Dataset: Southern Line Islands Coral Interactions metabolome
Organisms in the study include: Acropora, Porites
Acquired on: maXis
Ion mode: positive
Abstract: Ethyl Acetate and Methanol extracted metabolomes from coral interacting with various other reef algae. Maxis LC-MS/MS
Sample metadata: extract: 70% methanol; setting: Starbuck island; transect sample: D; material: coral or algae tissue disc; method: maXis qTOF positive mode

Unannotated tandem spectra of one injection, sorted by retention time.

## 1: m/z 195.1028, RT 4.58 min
174.9722 = 999
119.0940 = 375
136.0458 = 361
145.0776 = 329
140.9515 = 315
157.0148 = 315
103.0574 = 309
128.0149 = 309
120.0843 = 296
160.1251 = 276
174.8079 = 276
191.0333 = 263
156.9713 = 256
193.1030 = 256

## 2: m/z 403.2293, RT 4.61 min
254.1657 = 999
331.2083 = 537
403.2329 = 476
199.0803 = 367
188.0821 = 353
174.1009 = 340
343.2058 = 333
57.0021 = 320
201.1610 = 306
226.1645 = 306
251.0876 = 306
293.0688 = 306
360.2444 = 306
372.2308 = 306

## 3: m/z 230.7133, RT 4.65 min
127.0337 = 999
159.0113 = 421
165.0970 = 406
208.9441 = 390
158.9586 = 359
172.8844 = 359
229.1012 = 351
209.1538 = 343
144.1179 = 320
175.0264 = 320
171.0391 = 312
171.0834 = 312
183.0689 = 304
216.1224 = 304

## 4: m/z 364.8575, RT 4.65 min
140.1419 = 999
226.1642 = 430
253.1416 = 374
149.0601 = 329
318.8959 = 329
245.0686 = 301
319.1341 = 296
125.0961 = 279
208.1049 = 268
217.1008 = 268
256.1716 = 257
274.1566 = 257
205.1409 = 251
231.8114 = 251

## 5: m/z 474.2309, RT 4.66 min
346.2315 = 999
314.2071 = 682
440.3056 = 470
347.2406 = 428
184.0714 = 349
375.3629 = 322
328.2330 = 317
381.7213 = 296
188.0738 = 275
193.1010 = 275
339.3706 = 275
390.8159 = 270
413.2619 = 264
112.0109 = 259

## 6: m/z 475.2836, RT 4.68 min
346.2377 = 999
475.2855 = 690
443.2489 = 449
314.2098 = 410
246.1510 = 357
397.8431 = 319
157.0921 = 261
373.1066 = 261
130.0523 = 246
225.8741 = 246
337.1779 = 246
344.0505 = 241
166.0677 = 236
305.1224 = 236

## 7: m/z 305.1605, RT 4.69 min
127.0310 = 999
230.0922 = 979
186.1026 = 901
152.0861 = 764
252.7301 = 617
243.1034 = 568
259.1172 = 568
263.0116 = 548
195.1041 = 529
258.9570 = 529
198.0986 = 509
208.1221 = 509
184.0505 = 500
185.0945 = 500

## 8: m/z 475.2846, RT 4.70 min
346.2365 = 999
475.2853 = 613
314.2120 = 366
444.2550 = 267
166.9949 = 259
347.2419 = 247
443.2326 = 238
443.2720 = 230
459.2659 = 222
247.1481 = 214
426.2205 = 214
130.0202 = 210
183.0043 = 201
252.1893 = 201

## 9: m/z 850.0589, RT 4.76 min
808.0036 = 999
808.9980 = 304
699.3546 = 255
424.8861 = 250
819.1411 = 240
793.8478 = 225
265.1560 = 215
353.1811 = 201
391.1860 = 201
692.6860 = 201
631.1822 = 191
750.8240 = 186
622.7748 = 181
677.3295 = 181

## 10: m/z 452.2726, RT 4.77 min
236.1505 = 999
304.2157 = 455
357.8683 = 447
222.1416 = 403
434.2451 = 365
244.1784 = 358
144.1060 = 350
238.0591 = 350
267.1107 = 350
171.0001 = 343
264.9130 = 343
158.0941 = 336
298.1229 = 336
306.9609 = 336

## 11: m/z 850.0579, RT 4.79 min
807.9943 = 999
846.1163 = 491
638.9721 = 458
809.0165 = 375
682.7694 = 350
328.1537 = 341
808.1165 = 341
380.1445 = 333
615.8014 = 333
191.1022 = 316
182.0659 = 308
338.1620 = 300
827.8746 = 300
333.6606 = 283

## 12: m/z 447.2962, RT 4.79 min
447.2942 = 999
298.0750 = 140
435.8196 = 136
186.0352 = 121
313.8127 = 117
297.2028 = 114
211.0700 = 109
352.1011 = 109
317.1039 = 107
414.2339 = 105
222.1121 = 102
278.0428 = 102
340.1376 = 102
367.8509 = 102

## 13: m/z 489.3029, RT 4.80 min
360.2539 = 999
489.3010 = 847
457.2658 = 707
440.2359 = 439
361.2539 = 360
395.4057 = 353
339.7633 = 329
307.0134 = 323
249.0827 = 311
296.2051 = 305
458.3198 = 305
243.0881 = 299
116.0748 = 286
389.2119 = 286

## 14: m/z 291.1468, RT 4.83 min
284.1296 = 999
185.0977 = 739
127.0325 = 704
126.0244 = 333
186.1078 = 290
243.0828 = 217
212.0745 = 189
217.0696 = 184
256.1340 = 177
285.1299 = 172
230.0991 = 168
235.0455 = 163
188.9757 = 146
256.0938 = 142

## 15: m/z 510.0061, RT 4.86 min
507.3016 = 999
439.8421 = 365
480.4954 = 358
434.2250 = 351
471.7661 = 344
478.1977 = 338
187.0625 = 331
344.3126 = 331
151.0814 = 317
444.2443 = 317
458.2128 = 317
242.9327 = 310
304.8999 = 310
491.2658 = 310

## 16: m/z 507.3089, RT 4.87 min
475.2800 = 999
505.2881 = 801
378.2566 = 728
504.2988 = 715
465.1909 = 678
151.0863 = 653
441.4925 = 653
300.0193 = 641
493.0718 = 641
166.0881 = 629
219.0671 = 592
280.1639 = 592
373.2796 = 592
339.1249 = 580

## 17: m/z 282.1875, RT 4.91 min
184.1123 = 999
212.1434 = 463
199.0915 = 327
214.1054 = 297
136.0714 = 278
156.0860 = 268
227.0243 = 229
152.9465 = 224
183.0340 = 224
217.0774 = 214
126.0231 = 205
189.0086 = 205
170.9481 = 200
198.0790 = 200

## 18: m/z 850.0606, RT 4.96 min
807.9988 = 999
703.4135 = 400
689.3415 = 392
809.0350 = 392
668.0017 = 384
393.3067 = 320
721.7055 = 304
129.0552 = 296
346.2359 = 288
632.8384 = 288
257.1123 = 280
279.1755 = 280
236.1590 = 272
571.2617 = 272

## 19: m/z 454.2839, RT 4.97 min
236.1487 = 999
100.1118 = 448
212.0803 = 297
315.1432 = 273
184.0775 = 259
319.0816 = 259
218.1079 = 254
328.2274 = 254
454.2794 = 254
434.3123 = 236
225.1479 = 226
268.0614 = 226
320.1982 = 226
278.0194 = 221

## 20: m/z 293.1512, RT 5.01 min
230.1085 = 999
127.0349 = 495
233.0556 = 495
214.0908 = 477
112.0742 = 467
126.1057 = 467
291.2724 = 467
191.0910 = 458
158.9411 = 449
186.1246 = 440
192.1105 = 440
97.0772 = 431
256.1303 = 422
242.0773 = 412

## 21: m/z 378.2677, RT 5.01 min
228.1756 = 999
159.1042 = 838
178.0810 = 607
346.2345 = 530
292.2073 = 476
129.0688 = 400
198.0986 = 400
258.9442 = 400
131.0893 = 377
230.1840 = 369
297.9064 = 369
319.1768 = 369
236.1712 = 361
126.0320 = 353

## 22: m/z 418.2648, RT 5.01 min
354.2054 = 999
400.2487 = 572
386.2320 = 519
251.1159 = 450
368.2192 = 347
155.1326 = 329
297.9682 = 329
401.2549 = 329
203.0624 = 312
185.1321 = 300
389.2555 = 294
349.1938 = 277
351.3730 = 271
218.0815 = 266

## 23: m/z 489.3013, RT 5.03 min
360.2519 = 999
328.2272 = 521
130.0499 = 401
322.1534 = 250
472.2717 = 250
361.2552 = 228
457.2646 = 212
359.9877 = 146
194.1143 = 136
426.2356 = 136
473.2674 = 132
329.2314 = 124
440.2508 = 122
330.2459 = 120

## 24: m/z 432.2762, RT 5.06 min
432.2740 = 999
369.2250 = 749
368.2255 = 740
414.2565 = 603
417.1474 = 491
150.0996 = 482
261.1397 = 474
299.0998 = 465
226.1316 = 456
370.1065 = 456
228.0632 = 439
344.9632 = 439
204.1076 = 431
215.1084 = 388

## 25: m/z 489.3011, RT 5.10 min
360.2507 = 999
328.2287 = 457
489.2981 = 426
361.2508 = 285
130.0467 = 200
329.2256 = 192
457.2619 = 176
472.2717 = 166
440.2361 = 164
486.2715 = 161
102.0516 = 127
322.1312 = 127
471.2690 = 127
359.1682 = 125

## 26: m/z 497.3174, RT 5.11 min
142.1339 = 999
150.0800 = 484
297.0651 = 452
153.0719 = 436
167.0719 = 436
137.0598 = 420
161.1366 = 412
402.2337 = 412
306.9118 = 404
251.1535 = 396
298.0779 = 396
361.2193 = 389
131.0844 = 373
256.1396 = 365

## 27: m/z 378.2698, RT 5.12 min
228.1741 = 999
230.1878 = 691
266.1782 = 622
159.1073 = 540
315.2113 = 513
228.1457 = 459
94.0691 = 452
328.2207 = 417
169.1035 = 363
178.0889 = 356
152.1131 = 349
245.1403 = 349
161.0255 = 342
251.1757 = 342

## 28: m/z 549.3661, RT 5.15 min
549.3630 = 999
117.9579 = 562
313.1993 = 414
337.1523 = 392
241.1832 = 377
406.2678 = 370
489.3049 = 348
133.0860 = 333
345.1812 = 333
112.0910 = 326
114.1039 = 326
307.7355 = 318
121.0700 = 311
364.1876 = 303

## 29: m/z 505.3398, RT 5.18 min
505.3365 = 999
503.3176 = 286
486.2521 = 280
196.0700 = 192
337.2549 = 176
307.1562 = 168
454.2296 = 166
372.1768 = 163
470.0991 = 144
251.1821 = 142
261.1266 = 142
468.5210 = 142
486.3069 = 136
488.1916 = 136

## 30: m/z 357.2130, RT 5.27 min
328.2265 = 999
256.1334 = 607
257.1404 = 337
327.1967 = 337
327.7002 = 317
260.1608 = 270
130.0482 = 259
296.2019 = 255
318.1923 = 231
228.1181 = 227
245.1245 = 219
254.1761 = 219
228.1305 = 215
270.1408 = 212

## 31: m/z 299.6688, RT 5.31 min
294.1763 = 999
284.0814 = 919
201.0817 = 884
204.1747 = 815
140.9196 = 700
192.1379 = 700
211.1346 = 666
159.9940 = 632
162.1132 = 620
128.0644 = 586
252.1133 = 586
251.1030 = 574
276.0679 = 574
233.1131 = 562

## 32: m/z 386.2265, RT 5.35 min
201.0768 = 999
183.0715 = 647
237.1009 = 623
109.1020 = 464
219.0964 = 464
109.9894 = 424
217.0977 = 416
233.1039 = 416
276.1142 = 416
357.2357 = 408
351.0929 = 392
152.0811 = 376
255.2516 = 360
227.1350 = 352

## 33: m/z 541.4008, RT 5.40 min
117.0943 = 999
442.4966 = 889
182.1248 = 746
395.4823 = 746
512.3174 = 724
175.0079 = 659
236.1038 = 637
133.1043 = 593
404.8446 = 582
425.4768 = 582
225.0611 = 549
395.9847 = 549
480.4800 = 549
236.1523 = 538

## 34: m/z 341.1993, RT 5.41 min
226.1229 = 999
254.1727 = 901
219.1387 = 812
327.2009 = 606
102.0576 = 490
233.1333 = 464
280.1641 = 464
231.1360 = 446
259.1427 = 446
201.0451 = 437
140.0822 = 419
136.0667 = 410
157.1070 = 410
294.8840 = 410

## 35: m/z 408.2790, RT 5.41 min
228.1730 = 999
258.1865 = 744
168.1000 = 586
307.1804 = 523
344.2219 = 523
148.0751 = 407
145.0584 = 393
233.1496 = 372
104.9879 = 365
237.1085 = 365
345.2382 = 365
167.0977 = 351
294.1803 = 344
166.0855 = 338

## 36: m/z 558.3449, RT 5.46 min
250.1783 = 999
271.1313 = 647
331.1518 = 338
256.1141 = 253
138.9584 = 239
487.8835 = 239
251.1891 = 235
545.9919 = 230
252.1797 = 220
318.9917 = 220
307.1699 = 216
537.0853 = 216
364.1949 = 211
161.0885 = 202

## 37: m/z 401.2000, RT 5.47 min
337.1411 = 999
370.2464 = 747
369.1575 = 630
135.1280 = 504
399.2375 = 479
208.0933 = 445
170.9922 = 428
173.1304 = 428
276.9218 = 428
299.1131 = 428
399.3330 = 420
128.0667 = 411
215.1519 = 403
111.0440 = 395

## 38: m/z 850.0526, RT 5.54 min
808.0018 = 999
809.0160 = 553
724.7349 = 464
144.0749 = 455
400.1849 = 401
473.2503 = 392
715.6920 = 392
671.9788 = 384
721.0265 = 375
808.9787 = 366
420.1689 = 357
357.2021 = 339
808.0854 = 339
810.0287 = 330

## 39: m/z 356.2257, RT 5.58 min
203.0973 = 999
175.0986 = 241
356.2248 = 214
45.0636 = 203
212.0803 = 195
221.0484 = 195
204.0977 = 191
245.0781 = 188
270.0136 = 188
354.2480 = 184
159.0666 = 172
135.1166 = 165
104.9880 = 161
205.1097 = 157

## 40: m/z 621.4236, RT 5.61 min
621.4186 = 999
383.4537 = 122
453.9750 = 95
301.9496 = 91
528.3071 = 91
170.1579 = 89
442.8067 = 89
408.1996 = 87
446.8702 = 87
398.2084 = 85
524.9683 = 85
279.1156 = 83
317.1177 = 83
374.3494 = 83

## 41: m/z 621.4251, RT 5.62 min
621.4177 = 999
207.0439 = 55
532.4553 = 54
600.8434 = 52
550.8210 = 47
246.1229 = 44
379.2173 = 44
130.0520 = 40
214.1169 = 40
313.1929 = 40
393.2040 = 39
463.9183 = 39
377.8813 = 38
149.0455 = 37

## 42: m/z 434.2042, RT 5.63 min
402.1751 = 999
375.1812 = 514
374.1837 = 269
267.0562 = 265
404.1878 = 251
232.0721 = 213
291.0965 = 206
289.0652 = 199
403.1738 = 192
232.1063 = 189
266.1096 = 182
318.1109 = 182
374.8887 = 182
267.1464 = 178

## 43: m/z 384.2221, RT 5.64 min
231.0889 = 999
384.2168 = 549
232.0938 = 265
366.2064 = 232
338.2119 = 128
367.2119 = 81
203.0953 = 81
256.0977 = 80
298.1409 = 60
297.1336 = 54
204.0997 = 50
296.1291 = 38
233.0948 = 37
130.0633 = 36

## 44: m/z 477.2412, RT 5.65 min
401.2195 = 999
433.2393 = 878
268.2177 = 485
402.2292 = 404
403.2422 = 387
277.1605 = 347
275.1133 = 329
350.1317 = 329
379.2311 = 318
434.2513 = 318
177.1128 = 300
249.1108 = 300
330.1938 = 300
414.2214 = 300

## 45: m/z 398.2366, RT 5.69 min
245.1054 = 999
398.2334 = 819
380.2206 = 434
352.2254 = 295
246.1088 = 275
283.1556 = 185
226.1214 = 165
294.1862 = 160
313.1562 = 140
381.2235 = 135
277.0965 = 132
312.1576 = 122
312.1945 = 118
131.0717 = 106

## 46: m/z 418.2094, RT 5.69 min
187.0982 = 999
212.1105 = 749
338.2100 = 743
254.1526 = 654
253.1421 = 604
310.1842 = 546
250.1233 = 524
159.0668 = 416
252.1333 = 401
352.2259 = 373
339.2158 = 370
320.2006 = 333
238.1284 = 311
322.2151 = 311

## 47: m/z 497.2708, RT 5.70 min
437.2455 = 999
465.2363 = 821
466.2470 = 609
438.2354 = 602
497.2671 = 575
159.0690 = 540
355.1661 = 452
467.2287 = 445
460.1747 = 438
385.2038 = 431
114.1336 = 390
403.9481 = 376
448.2427 = 376
273.0800 = 370

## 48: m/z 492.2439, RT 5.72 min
312.1941 = 999
226.1242 = 409
135.0454 = 308
158.0609 = 245
294.1852 = 235
159.0663 = 199
313.2010 = 155
160.0772 = 138
478.2183 = 130
271.1724 = 120
397.8589 = 115
351.8580 = 107
91.0609 = 99
314.2109 = 97

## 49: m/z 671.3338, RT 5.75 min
671.3274 = 999
335.2290 = 279
477.2398 = 240
410.2288 = 235
322.1778 = 230
403.2445 = 230
327.1230 = 216
355.0986 = 216
355.1887 = 216
359.1759 = 216
424.1396 = 216
201.1242 = 207
471.1655 = 207
613.1612 = 207

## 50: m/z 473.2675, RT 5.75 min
433.2474 = 999
410.2311 = 733
378.2034 = 675
411.2282 = 554
417.1848 = 379
266.1911 = 299
423.2262 = 295
326.2094 = 284
361.1665 = 284
294.1875 = 281
435.1920 = 281
350.2151 = 259
380.2226 = 244
379.2134 = 237

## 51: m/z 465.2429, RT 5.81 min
421.2246 = 999
273.0865 = 672
420.2083 = 630
274.0856 = 613
448.2113 = 596
149.0260 = 495
294.1734 = 462
449.2064 = 462
111.0817 = 437
415.2993 = 437
250.7152 = 428
388.3447 = 420
337.4006 = 395
378.1751 = 395

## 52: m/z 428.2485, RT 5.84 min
246.0756 = 999
247.0747 = 326
396.2197 = 180
261.0997 = 118
262.1042 = 104
368.2284 = 80
142.8351 = 76
398.2299 = 76
210.1001 = 72
375.8409 = 67
397.2149 = 62
149.0551 = 61
197.0912 = 60
270.7955 = 60

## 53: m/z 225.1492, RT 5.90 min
174.9860 = 999
156.9773 = 745
120.9510 = 729
138.9655 = 565
137.1018 = 475
115.0690 = 450
140.0822 = 426
117.0703 = 410
167.0694 = 410
104.0579 = 393
136.9736 = 393
139.9997 = 377
126.0922 = 369
158.9284 = 360

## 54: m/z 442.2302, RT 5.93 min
275.0778 = 999
410.1977 = 887
382.2008 = 469
442.2246 = 459
274.0967 = 428
276.0811 = 403
381.2095 = 357
275.1175 = 321
109.0667 = 316
113.0031 = 290
314.1402 = 285
321.1839 = 285
253.9622 = 265
318.0894 = 265

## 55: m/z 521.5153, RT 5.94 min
451.4795 = 999
438.0280 = 601
312.1966 = 552
467.4872 = 544
151.0813 = 495
447.4001 = 487
322.1954 = 479
451.5269 = 463
452.4981 = 430
277.1835 = 422
429.1879 = 414
433.4579 = 414
278.2047 = 406
498.4864 = 406

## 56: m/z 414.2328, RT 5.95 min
247.0838 = 999
414.2283 = 646
248.0883 = 242
383.1975 = 126
384.2177 = 118
354.2075 = 117
382.2014 = 117
314.1381 = 109
324.1954 = 95
352.1878 = 87
353.1906 = 76
158.0626 = 70
385.1924 = 67
244.1543 = 58

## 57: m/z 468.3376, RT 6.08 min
236.1494 = 999
450.3192 = 226
237.1552 = 173
119.0878 = 164
466.2056 = 148
184.0710 = 134
238.1570 = 126
149.0988 = 96
236.1819 = 96
337.1335 = 90
400.0250 = 90
422.2188 = 85
144.1016 = 83
236.2076 = 83

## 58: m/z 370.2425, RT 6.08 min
272.1266 = 999
268.2626 = 973
340.2249 = 840
203.0932 = 723
269.2677 = 293
270.1499 = 293
286.1432 = 288
311.2224 = 280
200.0809 = 271
269.3170 = 263
193.2041 = 258
282.0262 = 237
155.0357 = 224
326.1874 = 220

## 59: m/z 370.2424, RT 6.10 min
268.2599 = 999
340.2255 = 793
310.2206 = 573
270.1507 = 463
242.1638 = 419
217.0742 = 411
315.2418 = 389
227.1306 = 375
130.0700 = 367
198.0788 = 367
245.0746 = 367
204.0874 = 360
253.1414 = 353
337.1776 = 353

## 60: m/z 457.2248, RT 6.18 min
425.1881 = 999
442.2363 = 558
311.1659 = 488
312.1626 = 352
381.1970 = 347
233.0813 = 314
365.1678 = 305
235.1322 = 267
397.2239 = 267
225.1140 = 263
119.0481 = 258
371.1867 = 258
121.1072 = 244
111.0817 = 235

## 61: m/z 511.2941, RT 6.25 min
511.2874 = 999
266.0964 = 345
359.2586 = 317
215.1198 = 256
453.2794 = 235
119.0874 = 211
327.2128 = 207
352.1827 = 203
365.4150 = 203
237.0895 = 199
386.2295 = 199
395.0608 = 199
401.1606 = 199
98.0344 = 195

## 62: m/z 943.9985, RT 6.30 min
943.9962 = 999
759.3496 = 488
596.6595 = 444
562.2159 = 377
901.2017 = 348
746.8092 = 340
381.1574 = 333
802.9915 = 333
384.1873 = 326
349.1712 = 318
470.2152 = 311
581.7410 = 311
928.9628 = 311
610.4974 = 303

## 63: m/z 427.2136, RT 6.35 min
337.1782 = 999
369.2033 = 775
366.2143 = 614
399.2065 = 556
367.2017 = 539
137.0596 = 497
133.0674 = 454
256.0979 = 406
196.0847 = 401
425.2579 = 347
399.2410 = 337
144.0961 = 294
338.1830 = 289
163.0393 = 283

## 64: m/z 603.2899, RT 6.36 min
285.2155 = 999
375.2501 = 740
199.1483 = 597
267.2021 = 510
377.2628 = 481
345.1878 = 431
157.1043 = 424
320.1797 = 395
130.9498 = 388
376.2805 = 374
163.0088 = 367
169.0999 = 367
189.1286 = 367
239.1788 = 359

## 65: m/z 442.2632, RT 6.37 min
171.1177 = 999
401.2718 = 983
216.9010 = 916
236.1514 = 916
312.1006 = 899
160.9873 = 832
413.2530 = 832
209.0905 = 799
284.9543 = 782
101.0586 = 766
197.0798 = 766
343.1497 = 766
352.1479 = 766
141.0873 = 749

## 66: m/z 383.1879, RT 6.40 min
217.0734 = 999
281.0767 = 542
365.1740 = 325
283.0965 = 291
215.0322 = 257
273.0645 = 237
337.1650 = 237
351.1624 = 230
160.0809 = 210
161.0244 = 210
198.1376 = 210
323.1607 = 210
218.0757 = 207
323.1929 = 203

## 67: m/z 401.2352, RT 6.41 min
231.0905 = 999
335.1542 = 999
317.1425 = 707
398.2285 = 689
369.2044 = 484
232.0950 = 478
367.2131 = 465
286.3061 = 422
353.1594 = 397
319.1773 = 372
322.1133 = 341
399.2057 = 329
247.0666 = 323
274.1598 = 323

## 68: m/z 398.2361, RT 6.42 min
231.0901 = 999
232.0923 = 618
298.1449 = 463
229.0720 = 412
123.0445 = 391
369.2220 = 386
335.1527 = 350
159.0438 = 304
358.1353 = 283
330.1609 = 278
242.0678 = 252
184.0746 = 247
366.2046 = 247
220.1288 = 242

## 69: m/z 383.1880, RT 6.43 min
217.0711 = 999
352.1598 = 734
109.1020 = 392
161.0227 = 392
383.1880 = 392
177.0359 = 326
256.0969 = 309
307.1700 = 309
265.0975 = 304
265.1591 = 298
355.1810 = 292
329.1889 = 287
337.2472 = 287
98.1114 = 281

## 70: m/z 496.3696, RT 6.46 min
236.1490 = 999
496.3636 = 433
478.3549 = 148
237.1533 = 115
144.1039 = 66
479.3580 = 65
238.1533 = 53
162.1208 = 52
325.2072 = 50
434.3612 = 49
135.1165 = 42
130.0905 = 40
279.1854 = 40
121.1006 = 39

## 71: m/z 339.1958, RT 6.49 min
242.1177 = 999
240.1374 = 410
173.0844 = 382
243.1213 = 344
310.2173 = 221
224.1105 = 191
280.2080 = 183
212.1453 = 178
282.2242 = 165
256.1312 = 163
174.0858 = 129
144.0796 = 125
123.0799 = 116
140.1458 = 114

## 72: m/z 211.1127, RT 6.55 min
118.9203 = 999
98.9852 = 739
136.9318 = 577
168.9683 = 569
184.0018 = 471
154.0783 = 406
126.9991 = 382
168.0872 = 357
121.0021 = 341
106.9507 = 325
116.9325 = 317
139.0078 = 317
163.0625 = 317
176.9841 = 309

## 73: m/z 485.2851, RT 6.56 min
326.2151 = 999
160.0757 = 588
485.2838 = 478
294.1846 = 317
266.1879 = 314
267.1952 = 257
327.2113 = 257
454.2535 = 194
453.2526 = 190
229.0530 = 180
331.1746 = 180
425.2523 = 177
426.2709 = 177
466.3500 = 177

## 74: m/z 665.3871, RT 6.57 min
399.2149 = 999
400.2169 = 340
367.1880 = 218
401.2195 = 63
337.1715 = 58
289.1535 = 39
402.2247 = 37
368.1953 = 30

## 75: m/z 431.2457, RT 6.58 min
369.2067 = 999
399.2145 = 486
257.9841 = 393
335.1523 = 380
337.1868 = 380
223.1720 = 347
271.1756 = 347
303.1576 = 347
295.1506 = 326
353.1508 = 326
163.0777 = 320
212.1468 = 320
151.1131 = 313
160.9976 = 313

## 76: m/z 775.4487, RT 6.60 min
399.2153 = 999
400.2180 = 382
367.1810 = 175
369.2035 = 125
431.2390 = 99
401.2198 = 65
337.1762 = 63
339.1931 = 57
432.2578 = 42
338.1910 = 41
383.2339 = 36
418.1964 = 33
369.2909 = 32
353.1396 = 31

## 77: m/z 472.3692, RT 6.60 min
236.1493 = 999
237.1543 = 361
454.3535 = 252
455.3578 = 178
369.1877 = 102
144.1011 = 98
406.2434 = 78
367.1860 = 73
449.7524 = 71
338.3921 = 69
224.1394 = 66
229.0950 = 66
267.8559 = 64
294.9215 = 64

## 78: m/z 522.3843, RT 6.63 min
236.1491 = 999
522.3787 = 559
237.1547 = 247
504.3707 = 229
337.1748 = 174
504.4083 = 112
144.1010 = 110
505.3807 = 104
284.2125 = 80
293.1671 = 76
404.2358 = 76
159.1919 = 75
243.2893 = 70
240.1670 = 68

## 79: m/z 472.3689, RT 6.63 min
236.1484 = 999
369.2017 = 531
370.2072 = 422
333.0203 = 221
244.9935 = 217
294.1822 = 196
363.1508 = 196
161.9947 = 192
197.9722 = 192
373.0331 = 192
385.1896 = 192
127.0819 = 188
212.0974 = 188
337.1226 = 188

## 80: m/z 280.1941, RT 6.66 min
224.1335 = 999
152.1031 = 538
181.0968 = 538
143.0866 = 532
184.1159 = 402
107.0494 = 313
109.1020 = 307
167.0333 = 307
128.0615 = 284
155.0956 = 278
138.9701 = 272
157.1017 = 266
173.1329 = 266
105.0674 = 260

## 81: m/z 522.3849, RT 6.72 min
236.1492 = 999
522.3795 = 622
504.3669 = 228
184.0708 = 129
505.3687 = 120
144.1035 = 91
237.1486 = 66
353.1393 = 44
361.2743 = 38
148.1210 = 35
297.1953 = 34
141.0661 = 33
161.9561 = 32
120.0891 = 31

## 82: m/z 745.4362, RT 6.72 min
399.2141 = 999
369.2024 = 741
401.2287 = 539
337.1767 = 519
400.2179 = 298
402.2359 = 169
338.1814 = 148
367.1891 = 144
370.2056 = 133
339.1915 = 125
397.1966 = 75
353.1422 = 74
371.1503 = 51
371.2087 = 44

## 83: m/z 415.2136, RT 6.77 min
383.1833 = 999
384.1763 = 577
168.9992 = 495
413.2576 = 463
131.0867 = 455
137.0575 = 447
191.8566 = 430
323.1679 = 414
371.2211 = 406
285.0723 = 398
209.0942 = 382
345.1550 = 382
230.1295 = 374
287.2136 = 374

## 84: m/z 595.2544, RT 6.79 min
184.0715 = 999
282.9864 = 692
105.0735 = 529
279.1993 = 522
123.0423 = 444
279.1171 = 431
369.2279 = 431
417.2485 = 431
282.9223 = 424
277.1703 = 385
451.1337 = 372
278.1482 = 366
281.1687 = 359
331.1743 = 353

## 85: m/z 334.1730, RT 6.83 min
285.0779 = 999
109.1028 = 810
175.1501 = 747
155.0854 = 738
160.9962 = 720
95.0503 = 711
173.0990 = 675
332.3381 = 621
259.1109 = 558
145.1011 = 531
251.1851 = 531
136.1224 = 522
325.1604 = 513
332.2050 = 513

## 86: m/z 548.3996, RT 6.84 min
236.1510 = 999
548.3955 = 572
200.1261 = 250
546.3722 = 225
237.1476 = 197
530.3871 = 194
531.3903 = 169
488.2749 = 158
197.1331 = 147
185.0860 = 144
215.1199 = 144
155.1449 = 142
184.0665 = 142
120.0843 = 139

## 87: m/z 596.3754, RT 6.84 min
184.0727 = 999
596.3692 = 956
104.1089 = 439
566.4036 = 294
483.7861 = 239
535.2727 = 223
253.1066 = 219
127.0349 = 215
113.8807 = 200
137.1507 = 196
257.9649 = 184
105.1104 = 180
135.1188 = 180
413.1686 = 180

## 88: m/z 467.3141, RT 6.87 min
467.3084 = 999
367.1750 = 314
465.2523 = 299
409.2036 = 261
266.1614 = 251
327.0472 = 246
295.0138 = 232
411.2104 = 232
181.1001 = 227
325.1998 = 227
153.0571 = 222
406.1751 = 222
155.0093 = 217
204.0931 = 212

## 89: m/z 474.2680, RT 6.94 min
474.2635 = 999
307.1189 = 434
308.1245 = 237
444.2574 = 119
158.0597 = 118
442.2378 = 117
414.2446 = 102
339.1159 = 100
374.1734 = 82
375.1736 = 64
415.2433 = 61
390.1887 = 53
285.0958 = 52
176.1102 = 51

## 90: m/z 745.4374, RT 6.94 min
399.2132 = 999
401.2289 = 199
369.2068 = 188
400.2196 = 164
177.0279 = 122
414.9140 = 120
135.0031 = 109
395.9949 = 105
183.0714 = 103
365.1178 = 103
267.2112 = 99
365.9327 = 97
661.2279 = 97
431.2452 = 95

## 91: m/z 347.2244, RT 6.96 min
189.0905 = 999
211.1102 = 663
121.0984 = 597
169.1002 = 537
269.1082 = 403
143.0860 = 380
159.1142 = 380
188.9975 = 373
147.0802 = 365
167.9916 = 365
214.9477 = 365
136.0342 = 343
155.0804 = 328
282.1429 = 320
